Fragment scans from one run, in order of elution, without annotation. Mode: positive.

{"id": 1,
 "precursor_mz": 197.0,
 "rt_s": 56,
 "mz_array": [135.0, 79.0, 159.0, 121.1, 153.0, 95.1, 139.0, 100.9, 89.9, 90.9, 157.0, 107.0, 151.0, 176.1, 87.9, 175.0, 142.0, 137.9, 153.0, 141.1, 197.1, 136.7],
 "intensity_array": [999, 254, 214, 210, 125, 123, 120, 116, 110, 97, 95, 94, 87, 85, 84, 84, 82, 77, 77, 72, 55, 46]}

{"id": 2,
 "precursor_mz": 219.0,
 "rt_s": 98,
 "mz_array": [159.0, 144.0, 135.0, 153.0, 97.0, 141.0, 201.0, 99.0, 91.0, 123.0, 108.0, 116.9, 177.0, 155.0, 124.0, 200.9, 143.0, 197.0, 142.0, 79.1, 111.0, 107.0],
 "intensity_array": [999, 576, 155, 148, 148, 95, 66, 58, 58, 53, 53, 50, 48, 47, 45, 45, 43, 42, 42, 41, 40, 39]}

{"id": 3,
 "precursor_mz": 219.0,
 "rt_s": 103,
 "mz_array": [159.0, 144.0, 135.0, 219.0, 79.0, 141.0, 90.9, 97.0, 71.9, 154.0, 164.9, 123.0, 89.9, 91.8, 164.0, 182.0, 137.0, 168.9, 149.1, 201.0, 161.9, 214.9],
 "intensity_array": [999, 427, 181, 156, 103, 101, 86, 66, 61, 60, 55, 50, 46, 43, 40, 39, 38, 38, 34, 34, 33, 32]}

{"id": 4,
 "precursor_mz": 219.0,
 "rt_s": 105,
 "mz_array": [159.0, 144.0, 135.0, 79.0, 201.0, 108.0, 141.0, 153.0, 157.0, 123.0, 154.9, 219.0, 97.0, 119.9, 71.9, 102.9, 151.0, 139.9, 98.0, 143.0, 103.0, 198.9],
 "intensity_array": [999, 722, 310, 190, 132, 117, 109, 109, 102, 101, 87, 87, 87, 83, 82, 74, 72, 71, 70, 67, 65, 65]}

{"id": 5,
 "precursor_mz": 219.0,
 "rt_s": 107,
 "mz_array": [159.0, 144.0, 135.0, 123.0, 201.0, 219.0, 90.9, 141.0, 153.0, 162.0, 139.0, 97.0, 119.0, 100.9, 179.0, 219.0, 79.0, 87.9, 121.0, 79.0, 159.0, 157.0],
 "intensity_array": [999, 681, 399, 156, 152, 117, 108, 101, 90, 76, 76, 71, 70, 68, 68, 64, 60, 59, 58, 58, 57, 57]}

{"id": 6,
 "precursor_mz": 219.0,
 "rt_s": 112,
 "mz_array": [159.0, 144.0, 219.0, 153.0, 141.0, 123.0, 79.0, 197.0, 157.0, 142.0, 117.0, 181.1, 141.1, 99.0, 204.8, 152.0, 143.9, 201.0, 72.9, 109.9, 135.0, 126.0],
 "intensity_array": [999, 539, 288, 225, 168, 159, 136, 84, 81, 78, 69, 63, 63, 60, 58, 58, 56, 56, 51, 51, 51, 50]}

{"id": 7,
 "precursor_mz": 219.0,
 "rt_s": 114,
 "mz_array": [159.0, 141.0, 144.0, 135.0, 153.0, 219.0, 117.0, 142.1, 74.9, 201.0, 178.9, 123.0, 128.1, 79.0, 215.0, 197.0, 99.0, 111.0, 136.0, 93.0, 153.9, 158.7],
 "intensity_array": [999, 428, 347, 231, 178, 142, 75, 72, 59, 50, 50, 49, 47, 45, 43, 42, 40, 40, 39, 39, 38, 34]}

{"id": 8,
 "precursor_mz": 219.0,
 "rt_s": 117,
 "mz_array": [159.0, 144.0, 97.0, 126.0, 141.0, 81.0, 99.0, 219.0, 153.0, 135.0, 108.0, 119.9, 161.0, 136.9, 79.0, 111.0, 162.0, 157.0, 151.9, 187.5, 201.0, 128.0],
 "intensity_array": [999, 431, 214, 188, 183, 182, 177, 163, 149, 148, 112, 112, 98, 97, 76, 69, 69, 58, 56, 54, 53, 51]}

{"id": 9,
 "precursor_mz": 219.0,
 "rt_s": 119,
 "mz_array": [159.0, 144.0, 135.0, 179.0, 79.0, 219.0, 81.0, 121.0, 141.0, 175.0, 126.0, 153.0, 93.0, 139.0, 201.0, 163.0, 138.4, 157.0, 170.9, 143.0, 99.0, 144.5],
 "intensity_array": [999, 570, 172, 98, 87, 82, 74, 60, 59, 59, 59, 59, 54, 52, 47, 46, 41, 40, 40, 36, 36, 35]}

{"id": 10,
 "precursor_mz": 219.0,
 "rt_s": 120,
 "mz_array": [159.0, 144.0, 141.0, 135.0, 126.0, 201.0, 145.0, 159.0, 87.5, 90.9, 159.0, 186.9, 123.0, 122.8, 144.0, 72.9, 153.0, 99.0, 97.0, 109.4, 197.0],
 "intensity_array": [999, 284, 150, 120, 83, 70, 69, 62, 59, 56, 54, 46, 38, 37, 37, 37, 33, 32, 31, 31, 31]}

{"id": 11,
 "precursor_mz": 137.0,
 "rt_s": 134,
 "mz_array": [96.5, 87.5, 87.0, 95.0, 78.5, 96.0, 104.0, 108.5, 117.5, 86.0, 97.0, 116.0, 125.0, 93.0, 97.5, 88.0, 87.1, 89.7, 90.0, 101.0, 87.5, 78.5],
 "intensity_array": [999, 864, 629, 347, 269, 235, 200, 174, 89, 88, 87, 81, 80, 45, 41, 40, 39, 39, 32, 32, 31, 31]}

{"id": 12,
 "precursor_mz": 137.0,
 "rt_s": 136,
 "mz_array": [96.5, 87.5, 96.0, 78.0, 95.0, 87.0, 78.5, 104.0, 117.5, 86.0, 108.5, 116.0, 110.0, 97.5, 105.5, 126.5, 104.5, 107.0, 103.5, 96.0, 106.5, 74.5],
 "intensity_array": [999, 927, 503, 385, 385, 265, 250, 178, 175, 129, 120, 81, 64, 50, 47, 45, 44, 43, 43, 42, 40, 40]}

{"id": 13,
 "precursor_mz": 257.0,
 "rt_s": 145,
 "mz_array": [135.0, 153.0, 178.9, 197.0, 180.0, 90.9, 101.9, 79.0, 169.0, 178.9, 150.9, 215.0, 92.0, 139.0, 216.0, 133.9, 118.9, 155.0, 196.9, 87.9, 138.0],
 "intensity_array": [999, 512, 115, 109, 80, 80, 78, 77, 76, 60, 53, 52, 51, 47, 46, 44, 43, 39, 35, 33, 31]}

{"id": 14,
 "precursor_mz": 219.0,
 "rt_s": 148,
 "mz_array": [159.0, 144.0, 141.0, 219.0, 135.0, 201.0, 126.0, 121.0, 149.1, 70.0, 177.0, 137.9, 131.9, 186.1, 97.0, 75.0, 163.0, 153.0, 157.0, 219.1],
 "intensity_array": [999, 409, 267, 250, 208, 169, 163, 86, 70, 59, 46, 46, 45, 45, 45, 44, 43, 42, 37, 33]}

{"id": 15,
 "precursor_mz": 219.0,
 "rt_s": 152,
 "mz_array": [159.0, 141.0, 135.0, 123.0, 144.0, 195.0, 91.1, 169.0, 97.0, 136.9, 171.0, 97.0, 126.0, 153.0, 111.0, 79.0, 169.0, 153.0, 153.0, 157.0, 79.0, 219.0],
 "intensity_array": [999, 212, 165, 121, 111, 97, 77, 70, 62, 57, 56, 50, 44, 44, 43, 42, 40, 40, 39, 37, 36, 35]}

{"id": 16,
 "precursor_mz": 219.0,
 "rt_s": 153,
 "mz_array": [159.0, 144.0, 219.0, 141.0, 126.0, 122.9, 123.0, 191.2, 139.0, 146.0, 142.0, 88.0, 197.0, 135.0, 159.0, 216.9, 204.0, 79.0, 152.9, 177.0, 185.0, 124.9],
 "intensity_array": [999, 914, 265, 200, 175, 127, 120, 115, 112, 112, 98, 81, 77, 74, 70, 69, 64, 63, 57, 57, 54, 52]}

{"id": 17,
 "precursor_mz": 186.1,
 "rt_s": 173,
 "mz_array": [79.0, 77.0, 75.0, 172.1, 118.5, 85.5, 143.0, 126.9, 127.1, 153.9, 156.0, 156.9, 124.0, 81.0, 99.0, 154.9, 138.1, 186.1, 163.1],
 "intensity_array": [999, 224, 158, 131, 125, 122, 118, 117, 111, 94, 90, 89, 81, 80, 79, 76, 67, 55, 51]}

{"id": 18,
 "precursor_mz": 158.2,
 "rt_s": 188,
 "mz_array": [87.5, 96.5, 95.0, 96.0, 78.5, 88.0, 80.0, 104.0, 86.0, 97.0, 87.0, 81.0, 158.1, 79.0, 99.5, 97.5, 113.0, 118.0, 79.0, 116.0, 107.5, 150.0],
 "intensity_array": [999, 986, 640, 535, 530, 346, 329, 321, 312, 263, 240, 234, 229, 134, 109, 106, 105, 97, 96, 86, 77, 77]}

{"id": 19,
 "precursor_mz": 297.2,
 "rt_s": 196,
 "mz_array": [237.0, 177.0, 219.0, 95.1, 195.0, 159.0, 255.0, 97.1, 147.1, 107.1, 279.2, 237.0, 171.0, 153.0, 282.3, 93.1, 139.1, 149.0, 196.0, 109.1, 169.2, 238.0],
 "intensity_array": [999, 243, 182, 143, 122, 89, 89, 80, 80, 78, 75, 70, 67, 59, 57, 53, 53, 53, 48, 44, 43, 42]}

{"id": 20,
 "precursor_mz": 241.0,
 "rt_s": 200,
 "mz_array": [85.0, 181.0, 163.0, 103.0, 147.9, 153.0, 199.0, 121.0, 139.0, 171.0],
 "intensity_array": [999, 418, 284, 239, 84, 55, 55, 50, 35, 31]}

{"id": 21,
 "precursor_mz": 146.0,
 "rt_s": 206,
 "mz_array": [96.5, 87.0, 95.0, 87.5, 125.0, 78.0, 104.0, 108.5, 108.6, 116.0, 71.0, 88.0, 116.0, 143.0, 133.9, 95.0, 134.9, 100.9],
 "intensity_array": [999, 722, 319, 315, 219, 213, 207, 179, 174, 148, 146, 114, 107, 94, 90, 87, 83, 55]}

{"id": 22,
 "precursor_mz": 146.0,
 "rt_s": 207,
 "mz_array": [96.5, 87.5, 95.0, 86.0, 78.5, 108.5, 87.0, 87.4, 96.0, 88.9, 70.9, 78.0, 71.0, 130.1],
 "intensity_array": [999, 488, 390, 349, 271, 119, 99, 97, 89, 79, 72, 65, 60, 52]}

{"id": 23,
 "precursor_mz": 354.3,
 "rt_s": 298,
 "mz_array": [79.0, 331.3, 99.1, 93.0, 313.3, 97.0, 129.1, 87.0, 131.1, 203.0, 107.1, 185.1, 95.0, 163.1, 331.2, 83.0, 219.1, 131.1, 94.0, 166.1, 121.1, 331.9],
 "intensity_array": [999, 492, 466, 407, 251, 223, 222, 200, 190, 181, 150, 146, 145, 142, 142, 139, 138, 128, 125, 122, 119, 106]}

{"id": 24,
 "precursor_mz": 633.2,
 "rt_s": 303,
 "mz_array": [633.2, 633.4, 227.0, 227.0, 301.1, 361.0, 373.1, 285.0, 302.1, 228.0, 359.1, 492.0, 303.1, 357.1, 633.4, 371.2, 197.1, 225.0, 434.1, 108.0, 632.9, 299.0],
 "intensity_array": [999, 28, 20, 20, 16, 14, 13, 12, 11, 10, 9, 8, 8, 8, 8, 8, 8, 8, 8, 7, 7, 7]}

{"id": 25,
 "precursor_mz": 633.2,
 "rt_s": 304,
 "mz_array": [633.2, 633.4, 73.0, 227.0, 80.9, 226.0, 133.1, 454.3, 185.1, 633.3, 499.2, 555.1, 390.3, 300.1, 389.2, 209.0, 633.0, 359.2, 191.0, 285.0, 358.1, 466.2],
 "intensity_array": [999, 30, 27, 23, 16, 15, 15, 14, 12, 11, 11, 10, 10, 9, 9, 9, 9, 9, 8, 8, 8, 8]}

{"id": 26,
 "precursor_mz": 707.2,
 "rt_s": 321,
 "mz_array": [707.2, 707.5, 227.0, 301.1, 371.2, 299.1, 225.1, 287.0, 302.1, 303.0, 372.1, 361.0, 692.5, 692.3, 326.9, 164.1, 700.1],
 "intensity_array": [999, 42, 15, 13, 13, 11, 8, 8, 8, 7, 7, 6, 6, 5, 5, 5, 5]}

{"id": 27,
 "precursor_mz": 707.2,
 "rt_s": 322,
 "mz_array": [707.2, 707.5, 371.2, 361.0, 706.9, 284.8, 707.3, 167.1, 372.2, 73.0, 208.0, 357.1, 354.3, 328.8, 707.0, 521.4, 108.0, 373.1, 689.6, 388.8, 182.1, 369.2],
 "intensity_array": [999, 123, 23, 21, 20, 18, 16, 16, 15, 14, 14, 14, 14, 12, 12, 11, 10, 10, 10, 10, 10, 9]}

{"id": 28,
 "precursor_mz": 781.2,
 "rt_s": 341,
 "mz_array": [781.2, 91.1, 357.1, 781.0, 80.9, 225.0, 167.1, 300.1, 373.1, 356.1, 781.5, 472.1, 301.1, 505.1, 374.1, 372.1, 431.1, 719.9, 347.1, 359.1, 587.6, 116.1],
 "intensity_array": [999, 22, 20, 18, 18, 18, 14, 14, 13, 13, 12, 11, 10, 10, 10, 9, 9, 9, 9, 9, 8, 8]}

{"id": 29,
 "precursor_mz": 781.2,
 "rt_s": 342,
 "mz_array": [781.2, 781.1, 358.1, 80.9, 302.1, 554.4, 373.1, 373.5, 364.0, 557.0, 781.0, 86.1, 150.1, 551.0, 223.1, 73.0, 96.9, 290.9, 739.0, 159.0, 393.0, 225.1],
 "intensity_array": [999, 46, 29, 26, 26, 24, 23, 23, 23, 22, 21, 20, 19, 19, 18, 16, 16, 16, 16, 16, 16, 15]}

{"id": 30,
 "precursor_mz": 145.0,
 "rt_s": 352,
 "mz_array": [122.0, 132.0, 99.0, 119.0, 123.0, 109.9, 119.9],
 "intensity_array": [999, 509, 249, 66, 47, 45, 42]}

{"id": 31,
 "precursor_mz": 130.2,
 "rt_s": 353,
 "mz_array": [130.2, 72.1, 130.1],
 "intensity_array": [999, 170, 55]}

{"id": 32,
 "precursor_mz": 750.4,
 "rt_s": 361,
 "mz_array": [709.4, 710.4, 711.4, 693.4, 694.4, 695.4, 653.3, 712.4, 331.1, 387.2, 487.2],
 "intensity_array": [999, 386, 284, 142, 67, 52, 41, 33, 32, 32, 31]}

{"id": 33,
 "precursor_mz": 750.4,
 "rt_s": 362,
 "mz_array": [709.4, 710.4, 711.4, 693.3, 695.3, 694.3, 712.4, 333.1, 331.1, 387.2],
 "intensity_array": [999, 355, 323, 158, 85, 52, 38, 33, 33, 32]}

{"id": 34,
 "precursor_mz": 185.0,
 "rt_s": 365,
 "mz_array": [117.0, 127.0, 118.0, 117.0, 99.0, 94.0, 151.0, 84.9, 100.0, 185.1],
 "intensity_array": [999, 261, 238, 63, 61, 43, 43, 40, 39, 31]}

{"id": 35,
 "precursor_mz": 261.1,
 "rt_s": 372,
 "mz_array": [261.1, 171.0, 194.0, 132.1, 92.9, 117.0, 162.1, 233.9, 189.0, 158.1, 121.1, 134.0, 153.0, 124.1, 107.0, 193.0, 205.0, 151.1, 128.1, 115.1, 228.9, 261.1],
 "intensity_array": [999, 128, 86, 73, 63, 61, 55, 42, 41, 39, 36, 34, 33, 31, 29, 29, 28, 27, 26, 25, 25, 24]}

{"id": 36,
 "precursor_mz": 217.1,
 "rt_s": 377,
 "mz_array": [217.1, 80.9, 96.6, 118.1, 135.9, 110.9, 153.9, 104.0, 117.0],
 "intensity_array": [999, 146, 112, 72, 67, 66, 65, 51, 48]}

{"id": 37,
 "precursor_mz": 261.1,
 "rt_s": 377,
 "mz_array": [261.1, 171.0, 92.9, 228.9, 119.0, 210.9, 233.9, 117.0, 175.0, 249.6, 161.1, 114.8, 231.2, 202.9, 209.9, 150.1, 210.9, 116.0, 261.2, 166.1, 74.9, 230.9],
 "intensity_array": [999, 198, 78, 74, 74, 74, 64, 60, 56, 53, 52, 49, 44, 41, 39, 38, 37, 37, 37, 36, 30, 29]}

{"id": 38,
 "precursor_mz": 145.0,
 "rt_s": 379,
 "mz_array": [122.0, 132.0, 80.9, 98.9, 121.0, 108.9, 128.0],
 "intensity_array": [999, 220, 108, 84, 66, 48, 35]}

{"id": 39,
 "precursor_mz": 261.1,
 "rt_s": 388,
 "mz_array": [261.1, 92.9, 194.0, 228.9, 230.9, 192.9, 233.9, 105.0, 171.0, 107.1, 143.1, 172.0, 131.1, 103.1, 232.9, 141.1, 246.9, 145.1, 204.1, 261.2, 149.0, 245.2],
 "intensity_array": [999, 158, 62, 53, 53, 46, 46, 41, 41, 39, 32, 32, 32, 31, 31, 31, 30, 29, 26, 26, 25, 24]}

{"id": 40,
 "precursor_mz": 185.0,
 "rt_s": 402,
 "mz_array": [117.0, 118.0, 127.0, 149.0, 94.0, 119.0, 118.0, 128.0, 116.9, 140.0, 102.9, 144.0],
 "intensity_array": [999, 215, 121, 69, 54, 47, 46, 39, 35, 33, 32, 30]}

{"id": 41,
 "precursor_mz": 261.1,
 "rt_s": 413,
 "mz_array": [261.1, 194.0, 91.1, 196.0, 253.9, 154.0, 123.0, 214.1, 256.9, 111.0, 153.0, 238.9, 159.1, 220.1, 117.0, 74.9, 147.1, 118.1, 93.1, 261.5, 146.1, 134.0],
 "intensity_array": [999, 143, 79, 65, 58, 57, 56, 54, 54, 51, 46, 43, 40, 40, 39, 38, 36, 35, 34, 34, 32, 30]}

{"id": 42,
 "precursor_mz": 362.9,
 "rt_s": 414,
 "mz_array": [227.0, 159.0, 91.0, 158.0, 363.2, 225.9, 141.0, 317.0, 160.0, 159.0, 229.0, 295.0],
 "intensity_array": [999, 944, 489, 136, 131, 128, 93, 84, 79, 72, 57, 51]}

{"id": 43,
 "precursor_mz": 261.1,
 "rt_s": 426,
 "mz_array": [261.1, 261.1, 171.0, 189.0, 107.1, 217.2, 238.9, 261.2, 202.0, 189.1, 91.1, 223.9, 137.1, 144.1, 157.7, 119.1, 164.1, 117.0, 133.1, 174.1, 116.0, 127.1],
 "intensity_array": [999, 110, 96, 69, 68, 67, 66, 65, 53, 46, 45, 41, 40, 40, 39, 38, 35, 34, 33, 33, 31, 30]}

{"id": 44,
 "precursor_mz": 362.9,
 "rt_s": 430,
 "mz_array": [227.0, 91.0, 159.0, 295.1, 363.2, 363.2, 104.1, 109.0, 92.0, 330.1, 148.9, 272.9, 82.9, 154.0, 184.9, 227.0, 330.0],
 "intensity_array": [999, 953, 708, 336, 198, 187, 117, 111, 97, 94, 82, 76, 64, 54, 53, 51, 44]}

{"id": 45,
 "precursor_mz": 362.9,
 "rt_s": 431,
 "mz_array": [227.0, 91.0, 159.0, 295.1, 340.9, 363.2, 109.0, 231.9, 345.1, 229.7, 105.3],
 "intensity_array": [999, 817, 715, 113, 86, 71, 63, 62, 38, 35, 35]}

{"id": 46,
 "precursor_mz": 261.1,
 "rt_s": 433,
 "mz_array": [261.1, 171.0, 91.1, 220.9, 133.1, 204.0, 181.0, 204.1, 243.2, 93.0, 233.9, 180.9, 228.1, 194.0, 117.0, 138.1, 251.9, 256.9, 206.1, 239.9],
 "intensity_array": [999, 105, 54, 31, 30, 30, 29, 29, 28, 25, 25, 25, 24, 24, 23, 21, 20, 18, 17, 15]}

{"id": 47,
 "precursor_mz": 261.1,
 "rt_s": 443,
 "mz_array": [261.1, 194.0, 171.0, 116.1, 117.0, 215.9, 105.0, 169.8, 155.1, 220.9, 161.1, 109.1, 142.1, 105.1, 74.9, 119.1, 163.1, 135.0, 256.9, 141.0, 246.9, 192.9],
 "intensity_array": [999, 141, 128, 54, 45, 44, 38, 37, 35, 35, 33, 30, 28, 28, 27, 27, 26, 24, 23, 22, 21, 19]}

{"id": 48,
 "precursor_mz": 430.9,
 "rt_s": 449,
 "mz_array": [227.0, 159.0, 91.0, 431.3, 295.0, 311.3, 103.1, 226.9, 431.2, 226.0, 278.1, 109.0],
 "intensity_array": [999, 940, 734, 119, 56, 55, 50, 50, 47, 45, 34, 30]}

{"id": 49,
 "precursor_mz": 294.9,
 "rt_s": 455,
 "mz_array": [159.0, 91.0, 227.0, 122.1, 92.0, 295.1, 227.0],
 "intensity_array": [999, 453, 353, 102, 77, 58, 47]}

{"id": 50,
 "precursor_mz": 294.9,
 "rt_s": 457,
 "mz_array": [159.0, 91.0, 227.0, 170.0, 107.1, 237.1, 295.2, 90.6, 255.0, 227.0, 229.7],
 "intensity_array": [999, 693, 548, 116, 95, 76, 72, 61, 61, 56, 34]}

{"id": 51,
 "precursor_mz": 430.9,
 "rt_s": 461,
 "mz_array": [227.0, 159.0, 91.0, 160.0, 295.1, 92.0, 431.3],
 "intensity_array": [999, 998, 728, 50, 45, 43, 32]}

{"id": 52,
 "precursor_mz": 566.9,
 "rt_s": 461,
 "mz_array": [227.0, 91.0, 159.0, 362.9, 294.9],
 "intensity_array": [999, 289, 246, 159, 45]}

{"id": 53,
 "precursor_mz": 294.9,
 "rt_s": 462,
 "mz_array": [159.0, 91.0, 227.0, 254.3, 213.1, 236.1, 129.1, 295.1, 93.1, 226.1, 158.9, 210.0],
 "intensity_array": [999, 776, 425, 134, 107, 98, 78, 65, 60, 51, 37, 33]}

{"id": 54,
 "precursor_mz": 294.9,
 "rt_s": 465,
 "mz_array": [159.0, 91.0, 227.0, 295.1, 295.2, 295.2, 179.1, 180.1, 165.1],
 "intensity_array": [999, 541, 130, 75, 65, 39, 37, 34, 32]}

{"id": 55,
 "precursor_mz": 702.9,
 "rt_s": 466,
 "mz_array": [227.0, 159.0, 91.0, 362.9, 430.9, 294.9],
 "intensity_array": [999, 529, 458, 386, 346, 63]}

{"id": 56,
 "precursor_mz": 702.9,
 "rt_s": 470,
 "mz_array": [227.0, 91.0, 159.0, 362.9, 430.9, 160.0, 294.9, 691.0, 702.5],
 "intensity_array": [999, 598, 506, 314, 219, 60, 43, 41, 36]}

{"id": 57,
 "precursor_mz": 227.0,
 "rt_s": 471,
 "mz_array": [119.0, 120.0, 164.0, 117.0, 118.0, 128.0, 145.0, 127.0, 135.0, 140.0, 127.9, 116.9, 129.0, 146.0, 149.0, 148.1, 227.1, 133.0, 142.9, 101.0, 168.1, 207.9],
 "intensity_array": [999, 518, 333, 298, 289, 214, 195, 131, 116, 107, 97, 94, 93, 90, 90, 90, 87, 85, 81, 79, 79, 77]}

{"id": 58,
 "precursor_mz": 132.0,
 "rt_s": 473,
 "mz_array": [90.9, 99.0, 108.9, 90.9, 79.0, 97.0, 118.9, 129.0, 109.9, 126.9, 72.9, 109.0, 81.0, 100.9, 100.0, 105.0],
 "intensity_array": [999, 238, 238, 188, 158, 154, 101, 94, 78, 77, 69, 69, 63, 61, 45, 31]}

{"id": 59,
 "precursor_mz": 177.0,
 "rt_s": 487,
 "mz_array": [95.0, 96.5, 87.5, 87.0, 117.0, 117.5, 104.0, 147.0, 118.5, 96.0, 91.1, 97.0, 95.5, 86.0, 116.0, 109.5, 108.5, 99.5, 95.5, 78.0, 159.0, 116.5],
 "intensity_array": [999, 667, 621, 534, 517, 514, 501, 455, 454, 434, 385, 303, 302, 292, 276, 233, 224, 213, 181, 180, 180, 179]}

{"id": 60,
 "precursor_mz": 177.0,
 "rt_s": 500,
 "mz_array": [96.5, 87.5, 95.0, 117.5, 104.0, 96.0, 116.0, 126.0, 125.0, 108.5, 87.0, 109.0, 88.5, 86.0, 117.0, 125.5, 126.5, 175.0, 133.0, 104.5, 89.4, 140.0],
 "intensity_array": [999, 821, 819, 747, 394, 352, 284, 275, 266, 253, 234, 185, 177, 170, 139, 125, 124, 119, 117, 116, 110, 109]}

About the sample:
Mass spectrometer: Maxis II HD Bruker q-TOF
Study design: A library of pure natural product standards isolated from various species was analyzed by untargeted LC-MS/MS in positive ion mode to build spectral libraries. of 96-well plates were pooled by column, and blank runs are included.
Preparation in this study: Pooled natural product standards from 96-well plates; single LC method for both polarities; Maxis II HD Bruker q-TOF, positive ESI, data-dependent MS/MS.
Sample: run type: standard; material: pooled natural product standards
Data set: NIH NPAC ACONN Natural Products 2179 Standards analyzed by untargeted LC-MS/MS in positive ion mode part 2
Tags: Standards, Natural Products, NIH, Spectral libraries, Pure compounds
